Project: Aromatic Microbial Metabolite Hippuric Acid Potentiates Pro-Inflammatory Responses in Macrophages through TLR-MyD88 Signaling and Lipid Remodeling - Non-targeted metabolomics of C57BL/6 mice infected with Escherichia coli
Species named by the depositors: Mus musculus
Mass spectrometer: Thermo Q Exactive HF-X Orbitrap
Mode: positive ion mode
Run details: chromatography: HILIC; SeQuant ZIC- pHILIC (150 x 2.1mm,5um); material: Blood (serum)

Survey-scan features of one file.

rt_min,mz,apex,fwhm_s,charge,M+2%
1.12,212.091,3.3e5,6,-,-
1.14,176.092,1.3e5,11,-,-
1.16,141.114,5.1e6,9,-,-
1.16,114.093,3.4e5,5,-,-
1.21,328.200,4.6e5,9,3,-
1.21,422.593,2.3e5,7,-,-
1.23,420.765,2.8e5,6,-,-
1.23,475.298,2.1e5,6,-,-
1.23,288.939,1.8e5,8,-,-
1.23,359.734,1.7e5,5,-,-
1.23,323.528,1.4e5,6,-,-
1.25,350.207,1.5e6,8,2,-
1.25,515.291,1.2e6,8,1,-
1.25,434.781,9.5e5,8,2,-
1.25,290.190,9.3e5,8,3,-
1.25,263.009,4.5e5,7,-,-
1.25,384.582,4.2e5,7,3,-
1.25,491.797,2.8e5,8,2,-
1.25,288.689,2.1e5,10,-,-
1.25,359.483,1.8e5,6,-,-
1.25,618.354,1.3e5,5,-,-
1.27,279.176,4.9e5,7,2,-
1.27,343.199,2.7e5,8,2,-
1.27,532.317,2.3e5,6,-,-
1.27,416.758,1.9e5,6,-,-
1.27,97.102,1.6e5,30,-,-
1.29,449.150,3.9e5,9,-,-
1.29,466.176,3.7e5,7,-,-
1.29,316.285,3.4e5,9,-,-
1.29,241.217,1.3e5,9,-,-
1.29,181.159,1.3e5,12,-,-
1.31,293.191,3.9e6,7,2,-
1.31,299.259,1.1e6,8,1,-
1.31,281.248,5.2e5,7,-,-
1.31,263.237,2.6e5,12,-,-
1.31,253.217,2.5e5,17,-,-
1.31,288.254,2.4e5,7,-,-
1.31,585.375,2.4e5,6,-,-
1.31,325.177,1.6e5,6,-,-
1.31,269.212,1.5e5,16,-,-
